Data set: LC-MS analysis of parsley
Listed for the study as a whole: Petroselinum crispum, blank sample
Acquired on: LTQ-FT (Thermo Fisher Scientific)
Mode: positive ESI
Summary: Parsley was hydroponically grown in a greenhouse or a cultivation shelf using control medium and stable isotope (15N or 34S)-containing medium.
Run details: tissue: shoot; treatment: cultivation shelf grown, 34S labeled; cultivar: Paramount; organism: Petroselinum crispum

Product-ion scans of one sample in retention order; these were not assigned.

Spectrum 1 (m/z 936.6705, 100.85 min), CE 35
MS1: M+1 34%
BEGIN PEAKS
{876.251, 100}
{918.238, 85}
{439.675, 50}
{850.300, 47}
{723.691, 47}
{890.827, 44}
{431.271, 35}
{604.562, 35}
{903.978, 35}
{625.477, 26}
END PEAKS

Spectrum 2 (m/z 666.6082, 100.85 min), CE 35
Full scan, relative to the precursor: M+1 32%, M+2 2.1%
BEGIN PEAKS
{648.571, 100}
{647.917, 28}
{606.266, 18}
{498.497, 16}
{617.365, 16}
{649.297, 15}
{438.503, 13}
{613.730, 11}
{448.333, 9}
{592.654, 9}
{294.219, 9}
{594.668, 8}
{546.231, 8}
{467.141, 8}
{333.377, 8}
{523.623, 8}
{590.289, 8}
{356.841, 7}
{375.206, 7}
{496.498, 7}
{522.672, 7}
{484.775, 7}
{565.687, 7}
{620.650, 7}
{633.522, 7}
{632.787, 7}
{324.167, 6}
{317.337, 6}
END PEAKS

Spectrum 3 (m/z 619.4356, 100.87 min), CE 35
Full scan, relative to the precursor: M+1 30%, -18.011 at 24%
BEGIN PEAKS
{601.682, 100}
{353.341, 80}
{352.296, 77}
{600.874, 52}
{583.426, 46}
{527.523, 32}
{221.202, 25}
{491.248, 23}
{389.303, 23}
{378.289, 20}
{604.585, 19}
{603.904, 18}
{561.611, 15}
{365.278, 15}
{379.344, 13}
{393.396, 12}
{559.288, 12}
{525.998, 12}
{366.296, 12}
{421.655, 9}
{526.614, 9}
{327.240, 9}
{263.327, 9}
{377.236, 9}
{524.947, 9}
{550.430, 8}
{309.159, 7}
{364.179, 7}
END PEAKS

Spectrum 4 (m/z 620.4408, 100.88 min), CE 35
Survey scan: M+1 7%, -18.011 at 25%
BEGIN PEAKS
{602.489, 100}
{601.576, 58}
{353.409, 33}
{363.448, 16}
{352.142, 12}
{380.379, 12}
{584.396, 10}
{583.436, 9}
{604.600, 9}
{327.354, 8}
{221.205, 8}
{561.068, 8}
{393.106, 8}
{553.525, 8}
{577.713, 8}
{225.006, 7}
{503.567, 7}
{337.367, 7}
{198.067, 6}
{298.085, 6}
{305.216, 6}
{568.663, 6}
{260.938, 6}
{574.980, 6}
{190.164, 5}
{434.524, 5}
{492.820, 5}
{349.365, 5}
END PEAKS

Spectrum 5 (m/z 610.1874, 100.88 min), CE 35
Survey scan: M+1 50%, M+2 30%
BEGIN PEAKS
{355.067, 100}
{267.032, 19}
{281.167, 10}
{371.092, 6}
{221.122, 5}
{285.057, 3}
{576.996, 2}
{275.237, 2}
{415.073, 2}
{591.519, 2}
{251.036, 1}
{489.018, 1}
END PEAKS

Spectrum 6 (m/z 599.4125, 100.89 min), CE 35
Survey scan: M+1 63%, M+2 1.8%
BEGIN PEAKS
{581.645, 100}
{431.404, 35}
{580.910, 29}
{391.262, 22}
{221.203, 19}
{251.160, 16}
{419.483, 15}
{301.090, 15}
{289.179, 15}
{540.987, 13}
{311.180, 10}
{377.234, 10}
{257.150, 9}
{562.988, 8}
{293.235, 8}
{189.218, 8}
{441.273, 8}
{287.327, 7}
{365.339, 7}
{339.320, 7}
{543.509, 7}
{196.907, 6}
{231.080, 6}
{325.374, 6}
{371.151, 6}
{247.053, 5}
{249.118, 5}
{207.063, 5}
END PEAKS

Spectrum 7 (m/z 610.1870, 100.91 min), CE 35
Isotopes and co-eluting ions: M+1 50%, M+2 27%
BEGIN PEAKS
{355.066, 100}
{267.069, 17}
{281.191, 9}
{221.073, 6}
{371.105, 5}
{284.985, 3}
{415.039, 3}
{577.012, 3}
{251.007, 2}
{275.263, 2}
{591.470, 2}
{489.056, 1}
{339.166, 1}
{592.571, 1}
{265.080, 1}
END PEAKS

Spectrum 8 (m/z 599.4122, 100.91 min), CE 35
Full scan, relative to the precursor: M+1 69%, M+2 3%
BEGIN PEAKS
{581.563, 100}
{221.100, 20}
{299.279, 17}
{431.370, 13}
{247.210, 12}
{391.384, 11}
{563.563, 11}
{413.316, 11}
{223.202, 10}
{507.359, 10}
{515.541, 9}
{239.193, 7}
{459.384, 7}
{378.329, 7}
{293.365, 7}
{209.181, 6}
{541.488, 6}
{489.489, 6}
{571.488, 6}
{353.224, 6}
{501.497, 6}
{543.404, 6}
{580.811, 6}
{415.358, 6}
{235.133, 6}
{373.382, 6}
{397.216, 5}
{337.274, 5}
END PEAKS

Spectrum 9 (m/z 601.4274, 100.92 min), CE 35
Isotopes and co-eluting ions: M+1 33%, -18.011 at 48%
BEGIN PEAKS
{584.556, 100}
{583.599, 86}
{510.463, 20}
{222.135, 18}
{509.694, 15}
{221.166, 10}
{566.515, 9}
{492.445, 9}
{289.290, 8}
{528.570, 7}
{209.222, 7}
{287.245, 7}
{249.220, 6}
{264.321, 5}
{469.345, 5}
{211.043, 5}
{299.039, 5}
{491.581, 5}
{207.182, 5}
{194.094, 5}
{325.254, 4}
{236.138, 4}
{337.846, 4}
{459.400, 4}
{237.910, 4}
{418.317, 4}
{173.175, 4}
{565.669, 4}
END PEAKS

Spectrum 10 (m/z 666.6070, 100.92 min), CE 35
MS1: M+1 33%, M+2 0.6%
BEGIN PEAKS
{648.312, 100}
{498.479, 76}
{633.701, 57}
{432.278, 56}
{539.968, 46}
{225.072, 46}
{617.487, 36}
{649.091, 36}
{595.894, 34}
{335.397, 34}
{531.764, 31}
{537.693, 31}
{607.668, 28}
{227.135, 26}
{574.970, 26}
{638.280, 26}
{264.197, 26}
{576.256, 23}
{341.954, 23}
{487.689, 23}
{508.484, 21}
{639.552, 21}
{483.118, 20}
{590.749, 18}
{619.735, 18}
{367.095, 16}
{557.185, 16}
{591.675, 16}
END PEAKS

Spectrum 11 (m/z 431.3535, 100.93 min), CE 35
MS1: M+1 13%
BEGIN PEAKS
{166.980, 100}
{413.473, 34}
{207.010, 23}
{165.035, 14}
{189.023, 12}
{221.089, 11}
{217.234, 9}
{150.995, 7}
{181.093, 7}
{177.039, 7}
{203.107, 6}
{193.015, 6}
{385.417, 5}
{235.166, 5}
{191.127, 4}
{205.194, 4}
{179.106, 4}
{343.121, 4}
{219.081, 4}
{412.405, 3}
{230.981, 3}
{195.109, 3}
{149.133, 2}
{305.206, 2}
{277.158, 2}
{175.032, 2}
{245.156, 2}
{389.371, 2}
END PEAKS

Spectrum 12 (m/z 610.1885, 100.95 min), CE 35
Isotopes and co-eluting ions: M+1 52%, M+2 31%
BEGIN PEAKS
{355.181, 100}
{267.093, 17}
{281.145, 10}
{221.042, 5}
{371.061, 5}
{284.986, 3}
{577.003, 3}
{275.291, 2}
{415.084, 2}
{251.109, 2}
{592.770, 2}
{591.482, 2}
{489.080, 1}
{265.194, 1}
{219.239, 1}
{298.875, 1}
END PEAKS

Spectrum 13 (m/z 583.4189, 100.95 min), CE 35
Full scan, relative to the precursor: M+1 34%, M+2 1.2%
BEGIN PEAKS
{565.480, 100}
{491.456, 40}
{377.418, 32}
{490.436, 29}
{564.508, 21}
{351.369, 15}
{233.173, 13}
{311.373, 13}
{443.457, 12}
{547.539, 11}
{375.422, 11}
{363.385, 11}
{259.278, 10}
{209.146, 9}
{221.177, 9}
{429.407, 8}
{275.282, 7}
{401.267, 7}
{537.587, 7}
{349.322, 7}
{223.195, 7}
{527.489, 6}
{283.277, 6}
{451.437, 6}
{167.036, 6}
{509.529, 6}
{430.350, 6}
{359.326, 6}
END PEAKS

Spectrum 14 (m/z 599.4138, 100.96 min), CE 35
BEGIN PEAKS
{581.664, 100}
{581.026, 48}
{431.428, 29}
{221.129, 27}
{419.371, 24}
{507.359, 22}
{391.241, 20}
{571.535, 20}
{377.424, 17}
{413.500, 14}
{371.323, 12}
{557.708, 12}
{365.261, 12}
{343.347, 11}
{501.482, 10}
{275.316, 10}
{235.069, 10}
{319.352, 9}
{387.372, 9}
{353.287, 9}
{525.133, 9}
{209.220, 8}
{543.687, 8}
{223.094, 8}
{479.376, 7}
{225.184, 7}
{277.263, 7}
{541.351, 7}
END PEAKS

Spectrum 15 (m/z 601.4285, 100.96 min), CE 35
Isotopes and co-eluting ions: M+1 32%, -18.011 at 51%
BEGIN PEAKS
{584.553, 100}
{583.571, 68}
{509.922, 30}
{565.524, 20}
{510.574, 13}
{287.223, 12}
{315.349, 11}
{284.230, 11}
{303.216, 10}
{289.320, 10}
{379.388, 10}
{442.012, 10}
{300.207, 10}
{521.542, 8}
{566.714, 8}
{352.415, 7}
{348.294, 6}
{181.162, 6}
{195.144, 6}
{255.045, 6}
{558.371, 6}
{425.868, 6}
{546.531, 5}
{420.163, 5}
{221.141, 5}
{524.278, 5}
{491.292, 5}
{414.304, 4}
END PEAKS

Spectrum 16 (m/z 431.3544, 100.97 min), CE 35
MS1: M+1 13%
BEGIN PEAKS
{166.989, 100}
{413.469, 51}
{207.153, 26}
{403.483, 20}
{203.148, 13}
{221.126, 13}
{395.467, 12}
{181.063, 11}
{193.113, 10}
{165.069, 10}
{189.055, 9}
{217.172, 9}
{151.014, 8}
{412.470, 6}
{235.121, 6}
{191.174, 6}
{177.107, 5}
{343.129, 4}
{195.062, 4}
{219.242, 3}
{245.178, 3}
{291.264, 3}
{231.037, 3}
{149.149, 3}
{204.991, 3}
{249.271, 2}
{389.470, 2}
{271.181, 2}
END PEAKS

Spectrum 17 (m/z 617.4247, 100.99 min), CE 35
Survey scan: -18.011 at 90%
BEGIN PEAKS
{525.498, 100}
{599.468, 68}
{581.534, 19}
{221.107, 16}
{598.660, 13}
{563.425, 8}
{225.114, 6}
{391.354, 5}
{197.118, 5}
{365.308, 4}
{299.042, 4}
{233.225, 4}
{247.240, 4}
{235.137, 4}
{431.368, 4}
{375.310, 4}
{364.223, 3}
{273.167, 3}
{559.557, 3}
{445.505, 3}
{524.373, 3}
{363.385, 3}
{207.184, 3}
{209.216, 3}
{377.391, 3}
{223.199, 3}
{249.163, 3}
{289.303, 3}
END PEAKS

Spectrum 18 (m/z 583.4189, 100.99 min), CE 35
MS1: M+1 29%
BEGIN PEAKS
{565.474, 100}
{491.513, 41}
{377.375, 39}
{490.489, 32}
{564.624, 31}
{509.532, 16}
{363.314, 14}
{547.558, 13}
{375.217, 13}
{443.428, 12}
{429.403, 12}
{233.125, 12}
{351.281, 11}
{527.503, 11}
{259.222, 11}
{311.360, 10}
{209.171, 9}
{473.417, 8}
{317.270, 8}
{365.447, 7}
{221.060, 7}
{247.170, 7}
{349.284, 7}
{485.363, 7}
{219.264, 7}
{167.142, 6}
{389.292, 6}
{287.176, 6}
END PEAKS

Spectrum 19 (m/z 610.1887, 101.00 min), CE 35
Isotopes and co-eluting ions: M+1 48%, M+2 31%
BEGIN PEAKS
{355.090, 100}
{356.039, 38}
{267.045, 17}
{281.174, 10}
{221.112, 6}
{371.027, 6}
{268.022, 5}
{282.137, 3}
{576.956, 3}
{592.594, 3}
{285.064, 2}
{578.072, 2}
{372.036, 2}
{415.149, 2}
{222.138, 1}
{551.407, 1}
{251.095, 1}
{416.134, 1}
END PEAKS

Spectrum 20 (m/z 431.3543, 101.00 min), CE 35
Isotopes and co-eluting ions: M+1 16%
BEGIN PEAKS
{166.981, 100}
{413.317, 50}
{207.133, 22}
{403.476, 15}
{221.183, 11}
{181.091, 11}
{203.140, 11}
{165.079, 10}
{151.072, 10}
{193.079, 8}
{189.069, 8}
{177.143, 6}
{395.467, 6}
{191.107, 6}
{205.116, 5}
{235.272, 5}
{217.204, 5}
{375.346, 5}
{231.156, 3}
{195.076, 3}
{179.124, 3}
{373.370, 3}
{138.913, 2}
{389.446, 2}
{360.725, 2}
{149.066, 2}
{174.974, 2}
{305.325, 2}
END PEAKS

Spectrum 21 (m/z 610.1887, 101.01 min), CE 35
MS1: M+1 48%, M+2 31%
BEGIN PEAKS
{356.138, 100}
{355.138, 97}
{357.185, 89}
{267.051, 23}
{268.037, 14}
{281.142, 12}
{269.070, 11}
{593.626, 9}
{221.047, 8}
{282.118, 7}
{283.097, 6}
{373.103, 6}
{371.057, 6}
{372.027, 5}
{222.077, 5}
{223.091, 4}
{285.121, 3}
{578.036, 3}
{579.044, 3}
{491.133, 3}
{286.018, 2}
{569.314, 2}
{551.652, 2}
{416.817, 2}
{415.332, 2}
{287.073, 2}
{265.116, 2}
{251.153, 1}
END PEAKS

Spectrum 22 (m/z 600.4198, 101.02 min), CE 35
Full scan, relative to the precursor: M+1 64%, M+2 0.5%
BEGIN PEAKS
{581.542, 100}
{582.615, 82}
{363.383, 45}
{299.282, 31}
{564.559, 27}
{572.387, 23}
{221.214, 22}
{585.656, 20}
{557.406, 20}
{567.498, 18}
{507.379, 17}
{211.195, 14}
{379.239, 14}
{209.227, 13}
{502.524, 13}
{457.408, 12}
{431.298, 12}
{237.270, 11}
{329.324, 11}
{544.610, 10}
{219.196, 10}
{508.497, 10}
{351.202, 10}
{291.252, 9}
{297.189, 9}
{554.733, 9}
{387.429, 9}
{531.582, 9}
END PEAKS

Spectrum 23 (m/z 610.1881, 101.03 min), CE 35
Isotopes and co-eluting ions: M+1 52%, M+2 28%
BEGIN PEAKS
{355.088, 100}
{356.073, 30}
{267.004, 16}
{281.147, 9}
{370.950, 5}
{221.115, 5}
{268.106, 3}
{415.106, 2}
{285.051, 2}
{577.024, 2}
{592.654, 2}
{282.156, 2}
{593.691, 1}
{251.039, 1}
END PEAKS

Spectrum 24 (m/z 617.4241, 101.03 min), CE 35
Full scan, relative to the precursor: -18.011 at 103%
BEGIN PEAKS
{599.508, 100}
{525.395, 82}
{581.587, 18}
{221.117, 16}
{563.506, 7}
{559.575, 6}
{377.244, 6}
{222.984, 5}
{523.425, 5}
{197.080, 5}
{225.250, 5}
{459.371, 5}
{447.428, 4}
{499.422, 4}
{299.273, 4}
{347.693, 3}
{542.267, 3}
{461.341, 3}
{207.256, 3}
{265.326, 3}
{458.095, 3}
{310.046, 3}
{407.354, 2}
{263.243, 2}
{433.249, 2}
{237.258, 2}
{182.998, 2}
{284.294, 2}
END PEAKS

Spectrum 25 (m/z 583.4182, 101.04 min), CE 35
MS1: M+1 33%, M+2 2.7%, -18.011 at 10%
BEGIN PEAKS
{565.553, 100}
{491.492, 46}
{490.543, 22}
{564.434, 18}
{377.395, 16}
{509.458, 16}
{547.582, 13}
{473.469, 12}
{233.189, 8}
{311.338, 7}
{363.356, 7}
{429.444, 7}
{349.200, 6}
{443.412, 6}
{351.369, 6}
{527.498, 6}
{375.301, 6}
{259.240, 6}
{359.167, 5}
{489.884, 5}
{237.220, 5}
{219.149, 5}
{485.500, 5}
{279.169, 5}
{427.378, 5}
{389.324, 5}
{313.242, 4}
{529.595, 4}
END PEAKS

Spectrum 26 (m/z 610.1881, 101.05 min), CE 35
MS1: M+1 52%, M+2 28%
BEGIN PEAKS
{356.104, 100}
{355.093, 91}
{357.065, 73}
{267.008, 21}
{267.992, 12}
{281.154, 11}
{269.109, 10}
{282.142, 8}
{221.065, 8}
{371.959, 5}
{593.627, 5}
{371.018, 5}
{373.039, 4}
{283.115, 4}
{577.853, 4}
{222.126, 3}
{579.008, 3}
{285.010, 2}
{223.102, 2}
{265.114, 2}
{491.158, 2}
{594.677, 2}
{251.024, 2}
{569.619, 1}
{551.362, 1}
{415.159, 1}
{285.974, 1}
{417.247, 1}
END PEAKS

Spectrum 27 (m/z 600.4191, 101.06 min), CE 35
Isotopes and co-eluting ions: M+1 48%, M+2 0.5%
BEGIN PEAKS
{581.488, 100}
{582.487, 94}
{299.168, 30}
{557.339, 28}
{209.178, 23}
{223.179, 22}
{311.185, 21}
{431.370, 21}
{391.356, 18}
{313.350, 17}
{564.521, 17}
{363.247, 17}
{379.386, 16}
{507.521, 16}
{233.227, 15}
{571.693, 15}
{378.363, 14}
{221.238, 14}
{271.238, 13}
{563.598, 13}
{572.571, 13}
{247.221, 12}
{219.122, 12}
{541.521, 11}
{585.464, 11}
{508.460, 11}
{465.320, 11}
{365.437, 10}
END PEAKS

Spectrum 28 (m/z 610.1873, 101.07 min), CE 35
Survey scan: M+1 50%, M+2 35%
BEGIN PEAKS
{355.130, 100}
{356.093, 40}
{267.051, 17}
{281.072, 8}
{221.080, 6}
{268.105, 5}
{370.978, 5}
{282.198, 4}
{372.164, 2}
{285.019, 2}
{592.725, 2}
{578.086, 2}
{577.014, 2}
{415.136, 2}
{222.172, 1}
{298.840, 1}
{251.095, 1}
END PEAKS

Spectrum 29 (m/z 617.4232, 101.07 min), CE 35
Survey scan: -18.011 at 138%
BEGIN PEAKS
{599.428, 100}
{525.524, 55}
{581.542, 10}
{221.206, 9}
{359.138, 8}
{559.347, 6}
{407.137, 5}
{607.911, 5}
{411.364, 4}
{419.123, 4}
{562.722, 4}
{459.387, 4}
{209.243, 3}
{600.037, 3}
{389.342, 3}
{445.463, 3}
{588.303, 3}
{294.259, 3}
{365.386, 3}
{189.186, 3}
{557.372, 3}
{440.198, 3}
{511.154, 3}
{278.234, 3}
{312.234, 3}
{405.450, 3}
{441.511, 2}
{485.507, 2}
END PEAKS

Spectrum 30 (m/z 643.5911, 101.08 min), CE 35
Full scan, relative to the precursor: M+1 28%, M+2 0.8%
BEGIN PEAKS
{625.529, 100}
{371.361, 17}
{355.961, 11}
{597.657, 11}
{607.599, 10}
{592.135, 8}
{416.267, 7}
{351.428, 7}
{486.760, 6}
{280.739, 6}
{479.164, 6}
{529.316, 6}
{495.523, 6}
{421.228, 6}
{611.200, 6}
{304.740, 5}
{239.059, 5}
{292.229, 5}
{407.262, 5}
{626.282, 5}
{585.690, 5}
{600.703, 5}
{313.168, 5}
{391.345, 5}
{524.521, 4}
{222.194, 4}
{333.082, 4}
{262.907, 4}
END PEAKS

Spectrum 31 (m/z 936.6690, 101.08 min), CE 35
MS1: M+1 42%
BEGIN PEAKS
{417.214, 100}
{919.678, 41}
{655.712, 27}
{919.076, 25}
{905.683, 19}
{435.295, 17}
{659.450, 14}
{758.288, 12}
{778.412, 11}
{834.101, 10}
{451.244, 10}
{463.278, 10}
{652.812, 9}
{748.356, 9}
{805.214, 9}
{431.276, 8}
END PEAKS

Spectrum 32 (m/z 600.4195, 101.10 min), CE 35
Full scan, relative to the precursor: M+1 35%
BEGIN PEAKS
{582.578, 100}
{581.452, 63}
{378.374, 31}
{299.271, 21}
{270.991, 18}
{287.322, 17}
{564.471, 16}
{507.420, 16}
{585.553, 16}
{389.150, 15}
{297.286, 14}
{377.280, 13}
{285.245, 13}
{223.163, 13}
{557.446, 13}
{277.146, 13}
{311.317, 13}
{459.377, 12}
{298.305, 11}
{375.181, 11}
{549.422, 11}
{199.235, 10}
{571.487, 10}
{352.741, 10}
{567.516, 10}
{275.290, 9}
{239.169, 9}
{259.251, 9}
END PEAKS

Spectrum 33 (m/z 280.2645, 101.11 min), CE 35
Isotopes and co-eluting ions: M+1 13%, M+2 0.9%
BEGIN PEAKS
{263.176, 100}
{245.216, 50}
{179.122, 4}
{163.152, 4}
{165.138, 4}
{149.100, 4}
{151.108, 3}
{184.122, 3}
{175.114, 3}
{121.086, 3}
{135.051, 3}
{170.199, 3}
{189.186, 3}
{221.272, 3}
{265.075, 3}
{156.169, 2}
{142.131, 2}
{210.217, 2}
{161.116, 2}
{128.043, 2}
{147.071, 2}
{137.112, 2}
{123.034, 2}
{94.990, 2}
{198.239, 2}
{182.188, 1}
{224.113, 1}
{109.046, 1}
END PEAKS

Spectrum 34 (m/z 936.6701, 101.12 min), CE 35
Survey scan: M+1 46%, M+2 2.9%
BEGIN PEAKS
{417.225, 100}
{431.164, 50}
{919.589, 32}
{835.972, 23}
{821.684, 21}
{878.449, 21}
{433.299, 20}
{893.287, 20}
{763.851, 19}
{852.723, 17}
{563.520, 15}
{641.249, 15}
{736.495, 15}
{575.372, 15}
{887.660, 13}
{435.082, 12}
{659.641, 10}
END PEAKS

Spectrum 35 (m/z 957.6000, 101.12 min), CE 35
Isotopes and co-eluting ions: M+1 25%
BEGIN PEAKS
{675.383, 100}
{701.511, 33}
{495.335, 7}
{793.571, 4}
{665.242, 4}
{679.679, 3}
{676.002, 3}
{784.584, 3}
{808.744, 3}
{679.068, 3}
{339.773, 3}
{938.932, 2}
{458.333, 2}
{530.126, 2}
END PEAKS

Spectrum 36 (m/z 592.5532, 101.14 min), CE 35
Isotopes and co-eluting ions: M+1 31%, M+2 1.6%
BEGIN PEAKS
{574.651, 100}
{330.343, 9}
{338.364, 1}
{313.325, 1}
{320.334, 1}
{576.655, 1}
{295.287, 1}
END PEAKS

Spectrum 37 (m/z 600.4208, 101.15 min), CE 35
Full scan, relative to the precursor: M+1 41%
BEGIN PEAKS
{583.370, 100}
{509.486, 41}
{582.504, 28}
{491.188, 26}
{221.014, 20}
{556.188, 12}
{234.026, 12}
{445.481, 12}
{427.248, 11}
{515.386, 10}
{558.068, 10}
{195.078, 10}
{187.237, 10}
{565.793, 8}
{363.306, 7}
{571.512, 7}
{586.406, 7}
{277.257, 7}
{238.259, 7}
{296.814, 7}
{343.195, 6}
{365.380, 6}
{572.250, 6}
{247.196, 6}
{285.356, 6}
{248.156, 6}
{489.536, 6}
{184.190, 5}
END PEAKS

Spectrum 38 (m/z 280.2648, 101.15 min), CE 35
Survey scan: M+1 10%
BEGIN PEAKS
{263.293, 100}
{245.293, 57}
{165.064, 4}
{184.216, 3}
{179.096, 3}
{149.060, 3}
{170.137, 3}
{265.158, 3}
{189.123, 3}
{163.121, 3}
{221.148, 3}
{135.085, 3}
{142.114, 3}
{175.043, 3}
{156.092, 3}
{137.013, 3}
{203.182, 3}
{161.128, 3}
{151.113, 3}
{109.013, 2}
{123.044, 2}
{147.124, 2}
{120.984, 2}
{94.955, 2}
{198.191, 2}
{196.196, 2}
{210.250, 2}
{113.977, 2}
END PEAKS

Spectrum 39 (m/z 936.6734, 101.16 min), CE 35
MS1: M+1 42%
BEGIN PEAKS
{417.253, 100}
{431.127, 58}
{877.761, 44}
{669.309, 35}
{625.479, 25}
{681.108, 22}
{849.590, 20}
{863.939, 18}
{533.286, 18}
{723.302, 17}
{726.499, 16}
{685.915, 15}
{445.117, 15}
{433.709, 15}
{437.092, 14}
{901.793, 14}
{640.807, 14}
{891.206, 14}
{613.479, 13}
{905.659, 13}
{853.402, 12}
{472.265, 11}
{789.708, 11}
END PEAKS

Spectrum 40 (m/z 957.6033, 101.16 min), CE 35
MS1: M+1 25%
BEGIN PEAKS
{675.463, 100}
{701.316, 45}
{939.346, 10}
{479.464, 9}
{764.507, 9}
{619.642, 8}
{603.592, 6}
{704.362, 6}
{795.490, 5}
{678.411, 5}
{920.315, 4}
{805.693, 4}
{511.140, 4}
{643.335, 4}
{665.597, 4}
{871.425, 4}
{767.722, 3}
{924.035, 3}
{891.769, 3}
{585.823, 3}
END PEAKS

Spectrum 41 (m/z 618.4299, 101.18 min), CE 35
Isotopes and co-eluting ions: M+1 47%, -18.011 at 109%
BEGIN PEAKS
{352.286, 100}
{600.490, 62}
{599.529, 26}
{538.466, 26}
{525.504, 19}
{526.539, 16}
{389.366, 9}
{391.359, 9}
{472.368, 9}
{247.204, 8}
{337.338, 8}
{365.157, 7}
{378.293, 7}
{582.579, 7}
{263.168, 5}
{603.362, 5}
{220.844, 5}
{319.271, 4}
{432.375, 4}
{310.377, 4}
{581.643, 3}
{325.301, 3}
{211.188, 3}
{412.376, 3}
{363.024, 3}
{181.154, 3}
{390.291, 3}
{490.334, 3}
END PEAKS

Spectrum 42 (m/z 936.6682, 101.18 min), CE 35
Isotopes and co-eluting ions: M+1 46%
BEGIN PEAKS
{878.065, 100}
{703.536, 60}
{629.588, 53}
{760.849, 45}
{467.458, 43}
{788.852, 40}
{748.207, 35}
{917.401, 32}
{908.185, 30}
{918.444, 27}
{567.559, 27}
{780.948, 27}
{643.737, 22}
{875.206, 22}
END PEAKS

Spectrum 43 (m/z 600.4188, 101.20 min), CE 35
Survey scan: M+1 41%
BEGIN PEAKS
{583.513, 100}
{582.478, 45}
{509.322, 35}
{221.147, 14}
{465.153, 10}
{393.436, 9}
{431.393, 9}
{491.440, 8}
{392.824, 8}
{223.076, 8}
{267.272, 8}
{573.632, 8}
{395.312, 7}
{288.356, 7}
{299.213, 6}
{475.100, 6}
{239.265, 6}
{222.279, 6}
{557.667, 6}
{207.104, 6}
{420.362, 6}
{243.079, 6}
{473.019, 6}
{309.232, 5}
{357.708, 5}
{285.040, 5}
{555.211, 5}
{265.264, 5}
END PEAKS

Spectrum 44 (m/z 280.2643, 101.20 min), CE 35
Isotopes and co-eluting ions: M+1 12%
BEGIN PEAKS
{263.161, 100}
{245.213, 55}
{175.100, 4}
{265.056, 4}
{149.102, 4}
{135.067, 4}
{179.095, 3}
{151.098, 3}
{203.246, 3}
{165.069, 3}
{184.140, 3}
{156.126, 2}
{161.081, 2}
{163.129, 2}
{108.988, 2}
{170.095, 2}
{95.025, 2}
{210.175, 2}
{142.022, 2}
{221.251, 2}
{224.231, 2}
{128.068, 2}
{167.995, 2}
{123.042, 2}
{189.105, 2}
{147.035, 2}
{137.041, 2}
{121.037, 1}
END PEAKS

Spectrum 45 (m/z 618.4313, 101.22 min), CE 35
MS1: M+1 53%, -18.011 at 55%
BEGIN PEAKS
{352.342, 100}
{600.454, 56}
{599.502, 36}
{525.437, 35}
{526.532, 24}
{538.476, 21}
{603.578, 11}
{389.419, 11}
{365.400, 10}
{221.130, 9}
{311.340, 7}
{225.128, 7}
{582.490, 6}
{391.424, 6}
{581.747, 6}
{378.360, 6}
{472.525, 5}
{247.254, 4}
{337.284, 4}
{299.200, 4}
{375.272, 4}
{269.232, 3}
{297.309, 3}
{273.342, 3}
{263.246, 3}
{209.125, 3}
{392.427, 3}
{428.450, 3}
END PEAKS

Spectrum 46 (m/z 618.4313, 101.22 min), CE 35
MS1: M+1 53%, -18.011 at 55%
BEGIN PEAKS
{352.306, 100}
{601.567, 97}
{353.423, 60}
{600.549, 35}
{527.227, 25}
{539.352, 24}
{365.399, 21}
{583.502, 20}
{392.396, 15}
{538.483, 15}
{221.051, 14}
{312.361, 12}
{391.370, 12}
{389.428, 11}
{267.335, 10}
{376.726, 10}
{561.589, 10}
{604.615, 9}
{279.191, 8}
{473.901, 8}
{378.319, 7}
{459.549, 7}
{219.146, 7}
{532.388, 6}
{366.694, 6}
{211.052, 5}
{198.998, 5}
{603.608, 5}
END PEAKS

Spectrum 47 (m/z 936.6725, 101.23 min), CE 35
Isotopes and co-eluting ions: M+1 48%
BEGIN PEAKS
{858.822, 100}
{740.001, 74}
{749.685, 74}
{347.276, 66}
{761.067, 59}
{611.188, 51}
{904.617, 47}
{632.240, 44}
{489.280, 44}
{877.581, 43}
{657.345, 36}
{479.142, 33}
{767.567, 32}
END PEAKS

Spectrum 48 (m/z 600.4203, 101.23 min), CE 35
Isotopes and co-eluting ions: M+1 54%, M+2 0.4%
BEGIN PEAKS
{583.561, 100}
{509.299, 21}
{582.401, 19}
{565.395, 15}
{221.168, 14}
{491.382, 10}
{293.159, 6}
{209.133, 6}
{393.189, 6}
{499.185, 6}
{301.224, 5}
{431.354, 5}
{453.322, 5}
{289.215, 4}
{223.014, 4}
{347.342, 4}
{234.228, 4}
{428.842, 4}
{359.321, 4}
{211.230, 3}
{189.164, 3}
{353.286, 3}
{199.212, 3}
{418.311, 3}
{299.303, 3}
{379.314, 3}
{237.146, 3}
{338.166, 3}
END PEAKS

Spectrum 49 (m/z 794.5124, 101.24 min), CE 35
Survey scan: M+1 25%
BEGIN PEAKS
{597.384, 100}
{759.275, 21}
{615.326, 16}
{775.484, 7}
{614.677, 7}
{579.457, 6}
{777.269, 5}
{485.363, 4}
{583.547, 4}
{617.249, 4}
{776.483, 3}
{582.057, 3}
{744.528, 3}
{741.473, 3}
{723.701, 2}
{471.492, 2}
{499.600, 2}
{662.778, 2}
{637.545, 2}
{526.682, 2}
{505.184, 2}
{426.960, 2}
{487.701, 2}
{641.627, 2}
{594.243, 2}
{736.515, 2}
{233.088, 2}
{461.504, 2}
END PEAKS

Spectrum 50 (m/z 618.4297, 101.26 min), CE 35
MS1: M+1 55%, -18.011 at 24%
BEGIN PEAKS
{352.311, 100}
{525.411, 41}
{599.426, 40}
{600.553, 31}
{538.454, 18}
{526.549, 17}
{389.188, 11}
{221.192, 11}
{603.605, 9}
{472.448, 8}
{391.294, 7}
{582.509, 7}
{311.375, 7}
{365.345, 7}
{581.510, 7}
{337.332, 6}
{299.254, 5}
{378.411, 5}
{207.092, 4}
{223.214, 4}
{263.218, 4}
{363.412, 3}
{325.253, 3}
{511.447, 3}
{287.278, 3}
{273.193, 3}
{225.079, 3}
{208.057, 3}
END PEAKS

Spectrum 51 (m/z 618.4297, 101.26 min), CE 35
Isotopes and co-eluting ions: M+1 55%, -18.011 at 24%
BEGIN PEAKS
{352.325, 100}
{601.597, 93}
{353.323, 65}
{600.587, 45}
{389.407, 24}
{379.388, 22}
{527.483, 21}
{539.679, 15}
{378.263, 13}
{376.103, 11}
{323.375, 10}
{526.378, 10}
{583.646, 8}
{225.038, 8}
{249.862, 8}
{365.265, 8}
{289.185, 8}
{565.667, 8}
{390.265, 7}
{604.620, 7}
{247.190, 7}
{345.373, 7}
{392.378, 6}
{337.242, 6}
{278.070, 6}
{586.643, 6}
{446.404, 6}
{517.584, 6}
END PEAKS
